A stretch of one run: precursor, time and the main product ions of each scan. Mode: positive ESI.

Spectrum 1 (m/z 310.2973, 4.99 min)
#m/z	Relative
135.000	53
155.108	67
191.106	30
207.991	61
222.140	54
224.078	66
224.099	51
247.906	63
265.953	59
273.095	54
275.207	100
284.035	67
295.213	46
297.279	13
303.206	53
308.160	49

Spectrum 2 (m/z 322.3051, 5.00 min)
#m/z	Relative
187.043	21
189.089	21
203.047	20
209.115	21
241.954	21
256.737	25
261.002	22
277.098	21
298.261	23
304.760	100
305.254	34
305.275	23
305.754	25
306.256	24
313.765	85
314.264	38
314.777	20
315.271	24

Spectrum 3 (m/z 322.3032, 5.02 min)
#m/z	Relative
108.998	17
144.998	22
241.020	16
252.226	16
256.227	17
261.072	21
270.978	19
280.124	20
281.979	16
283.244	20
291.250	17
304.128	17
304.764	54
305.762	24
313.659	21
313.764	100
314.262	20
314.777	21

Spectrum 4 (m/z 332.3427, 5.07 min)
#m/z	Relative
126.957	71
132.968	78
168.160	100
180.108	71
188.994	85
208.112	87
216.075	84
232.903	82
247.020	82
251.030	93
256.935	67
258.852	85
259.073	69
270.273	80
274.916	73
294.291	80
322.160	82
330.271	73

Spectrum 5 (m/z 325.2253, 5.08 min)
#m/z	Relative
164.988	45
171.966	57
196.104	45
201.948	39
207.931	43
263.125	51
266.733	67
267.272	100
268.272	36
277.178	44
283.250	43
285.275	60
290.181	58
297.231	60
305.174	51
317.952	45
322.270	46
323.178	38

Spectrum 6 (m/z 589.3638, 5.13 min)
#m/z	Relative
213.113	48
227.125	34
383.210	56
397.222	27
398.225	23
401.215	100
402.227	28
403.253	22
415.226	47
418.939	24
423.763	24
427.899	20
469.945	20
486.897	21
553.299	42
555.305	27
571.311	21
572.303	22

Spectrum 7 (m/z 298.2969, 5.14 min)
#m/z	Relative
139.147	39
151.107	28
164.988	28
176.936	26
179.959	27
195.018	25
239.133	28
239.158	38
239.240	33
257.246	100
258.248	31
270.241	32
277.921	26
280.267	76
280.911	27
281.253	38
285.109	36
296.199	32

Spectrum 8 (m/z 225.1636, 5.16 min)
#m/z	Relative
101.950	38
102.000	39
108.133	34
109.029	42
141.961	100
142.968	42
143.969	42
149.030	49
159.965	46
161.123	42
183.045	38
185.987	85
188.953	36
191.963	57
200.971	36
202.008	52
206.033	38
209.097	38

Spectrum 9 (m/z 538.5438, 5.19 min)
#m/z	Relative
130.938	52
133.948	43
143.953	52
228.905	54
233.076	49
247.943	49
334.895	44
339.268	49
355.188	43
396.040	57
419.224	45
443.084	45
471.131	54
481.000	43
489.478	53
498.492	53
498.996	100
507.486	47

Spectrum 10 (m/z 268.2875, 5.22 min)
#m/z	Relative
99.949	85
111.133	27
134.972	63
140.981	37
153.134	65
154.162	60
169.108	83
208.109	88
215.210	95
226.117	47
227.089	100
231.133	28
237.015	73
266.142	80

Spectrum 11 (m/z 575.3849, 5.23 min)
#m/z	Relative
189.010	28
227.123	62
252.919	29
272.165	24
274.854	28
370.239	24
387.234	100
391.952	32
394.229	25
397.209	28
415.231	49
445.278	27
452.428	29
495.856	25
537.351	26
539.322	41
542.534	30
557.339	48

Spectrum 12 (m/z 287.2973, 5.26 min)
#m/z	Relative
127.977	31
135.081	26
145.115	24
147.085	30
160.139	33
163.150	26
195.085	29
209.057	30
219.196	27
238.251	27
240.208	30
245.003	29
255.975	27
256.109	30
268.261	76
269.256	61
285.085	28
285.279	100

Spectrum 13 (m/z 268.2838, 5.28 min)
#m/z	Relative
108.937	69
163.903	9
166.101	100
208.140	75
209.080	9
232.866	56
233.009	60
243.883	93
250.189	82
257.056	76
263.070	51
266.148	89
266.197	69
266.284	71

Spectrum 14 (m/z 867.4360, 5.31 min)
#m/z	Relative
83.876	13
95.091	11
209.109	12
237.128	11
332.107	11
453.170	100
454.169	54
455.163	17
466.977	11
468.121	11
471.896	11
528.146	10
660.589	13
679.451	11
696.178	10
715.112	10
767.293	10
768.512	10

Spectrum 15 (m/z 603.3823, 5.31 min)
#m/z	Relative
135.085	53
153.094	41
181.165	28
227.130	78
228.133	49
229.062	25
397.222	100
398.226	92
415.230	85
416.234	85
442.297	26
457.828	26
534.071	25
567.042	26
567.316	46
568.315	44
585.326	75
586.336	30

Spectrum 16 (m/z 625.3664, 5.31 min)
#m/z	Relative
211.099	65
216.098	62
220.807	68
247.824	62
268.130	77
269.983	62
341.151	77
359.025	64
365.209	65
437.198	100
450.927	65
457.198	67
504.848	67
512.203	68
526.976	61
540.728	73
607.830	83
623.357	62

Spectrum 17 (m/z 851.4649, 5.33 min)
#m/z	Relative
107.008	19
238.930	23
250.910	20
257.944	21
338.971	21
435.261	19
437.135	22
437.193	100
438.209	23
442.963	23
444.887	20
457.905	19
647.788	19
673.215	20
779.129	20
809.016	20
819.408	19
829.275	26

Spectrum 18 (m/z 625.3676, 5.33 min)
#m/z	Relative
107.961	77
116.032	71
210.981	100
228.141	84
293.216	73
300.937	71
333.840	75
335.995	71
339.209	66
390.921	77
437.306	73
438.226	68
462.905	68
483.470	84
515.880	75
529.363	64
534.136	70
582.677	82

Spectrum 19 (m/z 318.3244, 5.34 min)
#m/z	Relative
119.083	26
121.006	25
132.086	24
201.875	24
205.017	21
230.858	24
234.113	17
240.107	19
246.982	16
277.854	17
283.287	25
287.135	22
300.288	46
301.186	31
305.174	16
316.230	18
316.317	100
316.771	21

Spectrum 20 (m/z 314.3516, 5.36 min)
#m/z	Relative
90.077	57
95.051	57
109.050	57
113.867	73
215.949	61
216.986	67
230.897	67
239.928	49
253.074	44
257.247	41
268.264	100
271.978	51
272.973	63
274.906	50
279.755	57
285.149	70
295.199	53
297.237	70

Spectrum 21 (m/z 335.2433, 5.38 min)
#m/z	Relative
121.150	43
194.890	95
197.203	8
202.104	100
235.256	19
248.761	62
255.132	63
284.974	48
291.100	79
291.124	29
298.363	56
300.226	44
317.167	68
317.660	59
326.366	62

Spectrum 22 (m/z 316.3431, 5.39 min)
#m/z	Relative
109.104	67
113.930	64
135.002	69
166.078	100
200.802	90
201.163	74
214.079	69
218.860	72
248.909	72
265.120	71
280.941	83
281.211	69
284.162	74
284.863	79
294.909	83
314.161	84
314.325	78
314.371	74

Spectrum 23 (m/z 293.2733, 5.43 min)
#m/z	Relative
77.938	24
83.040	23
98.095	23
132.998	34
133.895	24
137.119	23
160.134	100
167.147	23
200.174	29
203.036	25
211.064	23
233.161	26
249.019	27
259.211	27
261.838	26
273.220	26
278.226	28
291.189	37

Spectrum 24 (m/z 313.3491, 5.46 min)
#m/z	Relative
80.939	59
135.007	61
168.947	58
183.211	65
190.993	65
227.129	63
230.030	63
253.146	75
255.116	79
257.187	51
266.265	100
268.064	63
269.270	58
274.102	61
283.093	62
290.005	65
292.964	56
311.194	65

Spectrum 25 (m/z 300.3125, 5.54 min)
#m/z	Relative
97.103	20
134.928	18
141.066	15
193.150	10
200.791	13
230.918	17
235.244	12
240.242	20
253.270	17
257.246	20
257.998	14
258.255	24
260.953	10
264.268	58
279.036	11
282.278	100
283.277	43
298.278	18

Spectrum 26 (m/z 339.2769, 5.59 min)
#m/z	Relative
97.002	27
157.009	24
201.872	36
229.056	40
260.269	4
274.801	25
281.214	28
296.192	26
296.332	43
302.143	24
309.093	25
317.182	33
324.320	39
328.292	29
332.114	14
333.665	22
337.104	100
337.235	28

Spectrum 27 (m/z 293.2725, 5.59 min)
#m/z	Relative
83.909	42
112.113	49
125.100	51
140.991	65
142.124	62
144.943	51
150.850	49
158.123	73
160.131	69
179.108	67
182.939	56
202.985	48
243.135	86
273.035	60
273.210	53
280.734	46
291.177	100
291.233	53

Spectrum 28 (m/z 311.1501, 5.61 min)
#m/z	Relative
142.940	20
160.946	39
176.117	84
202.857	66
202.928	20
209.008	54
213.866	54
217.141	84
219.031	71
240.174	21
268.256	48
269.904	100
273.914	46
276.873	80
282.869	28
299.310	75
309.125	51
309.244	64

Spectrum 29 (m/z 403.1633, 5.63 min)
#m/z	Relative
113.967	100
125.094	43
140.993	43
193.917	51
211.933	47
229.939	53
234.936	48
248.985	42
275.068	48
282.899	59
311.101	50
311.127	60
313.155	59
337.087	50
348.196	61
376.120	52
380.107	70
398.122	43

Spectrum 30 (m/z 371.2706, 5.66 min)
#m/z	Relative
209.048	100
227.132	69
240.171	93
255.237	59
269.270	17
270.699	9
299.751	52
311.122	96
312.901	74
333.138	65
337.109	28
366.301	61
369.267	74
369.351	30

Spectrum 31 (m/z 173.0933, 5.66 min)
#m/z	Relative
112.964	81
130.006	85
131.931	70
133.821	41
138.137	100
141.990	63
142.978	85
161.135	83
171.114	83

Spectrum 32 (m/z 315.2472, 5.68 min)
#m/z	Relative
114.098	37
155.108	49
158.126	53
161.123	64
174.904	100
183.141	59
223.081	43
233.076	48
253.210	37
270.068	65
281.246	53
282.915	51
287.186	37
292.045	61
295.278	42
296.288	55
303.837	39
313.210	100

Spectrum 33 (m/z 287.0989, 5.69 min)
#m/z	Relative
125.092	25
138.141	19
140.106	33
150.921	26
170.901	20
187.171	21
208.054	24
233.085	28
239.983	17
267.188	23
268.266	6
277.997	13
280.991	17
285.058	13
285.277	100

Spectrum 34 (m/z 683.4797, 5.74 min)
#m/z	Relative
132.989	88
169.025	77
189.089	78
191.142	70
302.703	82
367.136	65
367.284	100
388.065	68
411.078	75
438.868	75
479.234	83
599.026	68
625.386	88
655.744	90
680.876	75
680.923	97
681.429	72
681.595	65

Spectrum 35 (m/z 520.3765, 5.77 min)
#m/z	Relative
104.108	100
184.080	51
190.122	59
191.103	50
201.863	47
263.916	50
283.183	47
309.111	51
392.693	75
407.094	50
412.928	57
413.195	51
443.168	48
459.008	48
459.349	51
481.480	58
503.333	53
517.263	50

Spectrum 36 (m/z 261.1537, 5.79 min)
#m/z	Relative
127.078	87
151.055	87
151.127	9
154.932	18
160.971	66
190.913	96
194.041	70
198.053	64
226.898	45
239.158	80
245.181	80
259.173	100
259.255	46

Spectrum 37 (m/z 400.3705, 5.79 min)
#m/z	Relative
117.044	71
121.100	58
218.833	54
268.950	83
281.274	60
301.939	60
306.154	83
333.352	77
335.259	78
357.138	52
359.036	68
360.894	78
361.147	78
365.391	66
368.433	52
368.899	68
371.369	100
381.021	57

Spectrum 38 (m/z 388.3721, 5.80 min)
#m/z	Relative
210.039	66
261.938	84
263.321	62
269.251	57
270.248	64
270.954	61
275.854	84
290.127	43
309.090	44
326.186	95
327.993	62
342.869	56
343.193	90
347.157	41
368.253	64
370.223	46
370.334	77
386.068	100

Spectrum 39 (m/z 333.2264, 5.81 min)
#m/z	Relative
200.869	68
207.899	68
216.057	68
228.048	74
229.122	64
239.244	84
257.962	70
272.996	68
287.287	98
290.944	100
299.082	66
313.267	72
314.148	86
331.074	56
331.139	82
331.179	70
331.212	86
331.284	74

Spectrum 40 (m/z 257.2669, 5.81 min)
#m/z	Relative
129.073	53
135.120	100
137.985	67
141.116	33
170.030	67
172.097	69
173.973	47
185.154	81
195.922	91
196.876	28
204.137	72
212.982	62
213.113	98
219.204	48
240.205	38
241.276	22
248.859	64
255.148	47

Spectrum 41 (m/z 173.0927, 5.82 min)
#m/z	Relative
130.156	100
131.999	67
140.981	71
149.935	94

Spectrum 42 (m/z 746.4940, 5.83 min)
#m/z	Relative
95.945	80
227.195	59
321.163	58
391.952	58
438.226	61
517.046	56
563.304	61
593.975	54
606.402	100
654.088	58
656.141	59
677.724	59
680.956	58
703.056	54
704.519	80
727.387	83
742.601	68
743.460	63

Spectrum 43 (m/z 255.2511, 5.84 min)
#m/z	Relative
113.896	51
121.107	70
123.116	64
142.132	55
145.118	68
147.109	63
155.036	53
191.120	61
195.908	57
212.098	80
214.968	72
219.210	42
224.122	66
225.979	62
234.933	46
237.222	100
253.113	53
253.175	53

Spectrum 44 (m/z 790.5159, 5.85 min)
#m/z	Relative
163.074	53
365.163	75
371.162	60
421.333	70
459.021	58
465.061	58
524.175	78
537.253	62
583.349	55
645.379	62
677.398	55
680.260	57
702.461	98
724.910	77
771.101	62
786.427	63
788.024	100
788.467	63

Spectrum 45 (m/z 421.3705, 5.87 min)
#m/z	Relative
111.043	84
136.075	73
179.959	63
191.100	71
195.035	57
254.037	60
286.070	59
290.887	67
295.196	62
310.729	87
312.936	70
337.204	75
339.196	73
361.234	59
364.327	70
378.838	59
380.237	100
419.163	63

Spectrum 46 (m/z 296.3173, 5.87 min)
#m/z	Relative
94.098	50
117.089	45
130.040	42
139.109	44
145.098	40
160.132	68
161.140	63
162.974	42
228.165	58
234.192	28
239.241	42
240.242	55
257.246	100
277.221	41
285.149	29
289.097	27
294.198	55
294.246	41

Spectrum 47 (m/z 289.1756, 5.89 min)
#m/z	Relative
100.056	60
122.098	52
131.970	73
134.014	69
144.103	56
159.118	68
161.065	76
182.076	50
213.078	52
228.890	58
233.095	100
234.104	65
242.905	53
248.093	65
286.899	42
287.111	68
287.152	42
287.277	73

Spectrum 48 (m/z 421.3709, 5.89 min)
#m/z	Relative
108.971	98
151.016	70
165.970	84
211.134	88
251.178	64
256.036	68
279.106	86
297.289	70
298.952	84
319.287	100
331.136	80
339.194	88
348.939	66
363.132	82
369.247	82
372.900	74
394.813	92
419.282	80

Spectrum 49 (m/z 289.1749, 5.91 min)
#m/z	Relative
97.928	52
106.070	52
129.112	45
140.109	100
148.983	43
161.060	39
176.067	50
183.093	39
191.855	39
193.119	39
204.886	47
214.941	46
220.985	48
233.088	75
234.104	42
244.110	42
273.216	76
273.256	50

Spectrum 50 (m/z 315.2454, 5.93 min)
#m/z	Relative
132.989	67
178.916	93
193.991	35
194.210	31
220.804	76
227.141	80
258.865	42
265.979	100
266.833	64
283.130	56
284.031	47
295.220	60
298.304	82
299.313	36
312.982	27
313.140	29
313.186	42

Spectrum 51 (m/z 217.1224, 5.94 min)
#m/z	Relative
143.979	100
166.982	81
171.119	64
174.988	56
182.106	66
203.044	32
211.848	83
215.095	56

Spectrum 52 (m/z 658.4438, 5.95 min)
#m/z	Relative
119.050	65
211.131	73
227.195	58
232.129	82
273.157	64
306.179	85
314.053	62
380.734	99
382.231	61
451.083	73
493.652	71
501.326	64
555.942	79
573.276	62
592.342	61
599.854	61
625.425	100
636.362	59

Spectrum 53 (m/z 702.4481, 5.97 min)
#m/z	Relative
226.956	68
244.132	82
282.805	62
293.213	80
309.188	85
327.150	69
371.152	100
383.209	77
416.011	63
456.373	69
575.876	62
580.114	60
622.255	69
634.767	62
651.780	77
693.434	89
699.484	72
700.906	60

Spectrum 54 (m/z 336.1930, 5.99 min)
#m/z	Relative
101.974	100
175.945	77
255.889	80
279.162	70
289.964	77
293.973	55
309.864	14
310.873	86
318.896	73
318.942	23
321.328	70
334.138	50

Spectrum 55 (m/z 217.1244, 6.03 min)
#m/z	Relative
99.095	61
117.100	41
119.091	78
121.067	63
123.121	74
137.096	84
147.073	88
159.083	100
174.957	88
186.906	90
187.089	90
189.201	35
192.953	69
207.113	88
215.092	71
215.128	94

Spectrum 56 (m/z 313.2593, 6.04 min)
#m/z	Relative
183.098	65
186.969	54
202.891	70
215.943	55
222.101	55
234.125	46
239.102	45
253.229	58
255.151	59
257.183	88
258.861	71
279.235	52
285.152	51
297.234	61
298.807	26
311.164	51
311.191	100
311.256	54

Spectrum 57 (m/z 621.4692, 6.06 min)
#m/z	Relative
115.040	84
139.081	64
169.123	66
188.108	100
283.940	61
311.224	69
360.236	97
365.134	68
370.916	71
447.232	73
461.766	98
524.170	69
527.716	64
534.789	77
544.027	73
549.122	81
601.331	69
619.829	73

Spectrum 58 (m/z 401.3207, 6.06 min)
#m/z	Relative
112.998	98
144.012	80
160.074	75
205.245	70
273.052	68
279.941	88
281.758	100
283.270	93
296.290	70
312.918	77
327.816	71
329.183	71
338.154	70
341.213	73
348.133	70
361.896	84
386.741	89
398.865	95

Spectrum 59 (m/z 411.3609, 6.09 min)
#m/z	Relative
111.871	97
114.015	54
128.107	77
141.961	90
178.869	52
179.881	59
281.138	59
295.262	100
333.091	54
339.231	57
367.296	56
370.901	46
371.158	56
386.245	62
408.786	56
409.196	51
409.269	54
409.299	62

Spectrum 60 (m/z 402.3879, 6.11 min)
#m/z	Relative
130.957	33
164.970	39
183.133	26
200.227	25
245.037	31
259.159	49
264.773	30
283.019	30
283.263	100
284.266	33
338.345	35
341.235	28
344.027	29
361.310	39
362.059	27
365.196	24
394.383	43
400.360	21

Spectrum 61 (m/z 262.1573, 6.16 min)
#m/z	Relative
119.940	60
137.096	47
140.882	9
184.123	35
189.925	54
220.929	100
220.949	57
221.118	62
230.951	38
253.803	19
259.134	56

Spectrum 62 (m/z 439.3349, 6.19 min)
#m/z	Relative
220.057	32
290.924	20
311.976	32
319.778	29
320.775	23
332.151	21
342.152	22
353.227	19
355.790	33
367.159	15
377.878	22
378.757	26
396.219	29
399.171	24
407.207	25
417.121	31
437.230	100
437.277	26

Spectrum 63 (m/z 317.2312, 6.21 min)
#m/z	Relative
103.872	35
148.930	52
167.860	40
217.156	41
233.995	52
243.175	45
254.847	42
277.042	28
309.913	22
315.073	49
315.225	100
315.275	52

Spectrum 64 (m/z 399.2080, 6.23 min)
#m/z	Relative
161.060	50
165.000	40
200.968	87
226.102	43
238.872	37
262.924	41
283.264	100
297.203	39
312.046	43
312.880	42
328.743	63
336.123	65
351.356	60
357.203	42
357.259	46
358.924	39
365.194	62
384.971	37

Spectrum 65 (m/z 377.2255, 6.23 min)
#m/z	Relative
109.108	34
130.998	27
227.130	13
251.099	32
254.789	17
265.259	24
286.950	16
293.165	19
296.192	19
297.242	100
297.273	23
298.248	24
313.200	18
317.199	26
342.269	21
349.185	29
375.171	19
375.225	27

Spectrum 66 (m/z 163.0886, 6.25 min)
#m/z	Relative
75.985	59
105.035	95
106.039	39
118.062	30
122.094	44
134.093	35
135.088	34
140.977	31
144.077	37
145.077	46
146.081	54
146.100	42
147.001	42
161.108	100

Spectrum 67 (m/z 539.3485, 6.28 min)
#m/z	Relative
179.855	59
200.075	46
227.204	41
267.158	41
273.170	43
275.032	49
355.141	44
475.877	43
478.176	48
507.484	42
509.992	49
510.515	43
514.831	43
524.708	53
526.994	54
536.788	42
536.848	46
537.330	100

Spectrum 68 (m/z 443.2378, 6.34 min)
#m/z	Relative
142.937	91
272.151	76
275.203	91
283.800	83
292.926	95
319.233	63
331.219	63
364.255	78
365.019	80
365.243	82
370.169	96
376.000	100
383.157	76
386.690	72
395.311	63
395.889	65
407.330	83
441.305	85

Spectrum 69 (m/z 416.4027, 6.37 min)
#m/z	Relative
92.877	23
143.111	22
181.175	19
209.158	21
210.123	27
247.066	20
265.995	19
275.104	19
293.915	24
297.223	26
297.280	100
309.047	22
328.036	27
341.137	28
354.432	19
374.897	19
393.861	19
414.356	30

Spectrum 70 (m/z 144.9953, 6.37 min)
#m/z	Relative
103.957	100
105.954	22
122.017	16
123.966	57
129.116	20
130.006	20
131.963	40
132.077	31
133.968	52
141.144	26
142.122	26

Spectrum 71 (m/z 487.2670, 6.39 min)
#m/z	Relative
155.105	78
178.988	100
222.975	95
242.834	70
266.937	75
273.193	100
277.088	73
338.894	72
358.697	92
365.136	73
390.098	75
401.181	68
406.170	68
419.187	78
423.869	83
424.180	67
430.499	67
440.829	73

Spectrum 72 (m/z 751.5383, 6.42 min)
#m/z	Relative
190.117	63
202.115	52
210.128	78
229.155	52
249.785	62
256.231	50
290.988	50
349.184	57
378.017	62
390.263	51
455.990	52
617.690	61
619.155	52
659.397	55
716.414	56
738.317	77
746.880	71
749.423	100

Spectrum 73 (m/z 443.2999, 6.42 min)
#m/z	Relative
99.041	55
110.957	42
123.114	43
146.102	41
154.988	52
258.173	42
293.199	48
297.137	56
355.219	57
358.124	47
363.306	100
366.320	43
383.219	51
401.137	59
423.353	59
441.257	55
441.301	47
443.298	98

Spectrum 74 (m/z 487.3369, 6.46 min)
#m/z	Relative
133.088	41
167.111	54
177.106	42
221.135	47
223.842	44
317.150	41
380.439	45
382.176	46
383.169	42
407.335	100
414.215	47
415.305	42
420.916	43
441.301	39
444.656	42
467.798	39
485.286	87
485.791	99

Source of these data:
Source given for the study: Homo sapiens
Instrument: maXis
Dataset: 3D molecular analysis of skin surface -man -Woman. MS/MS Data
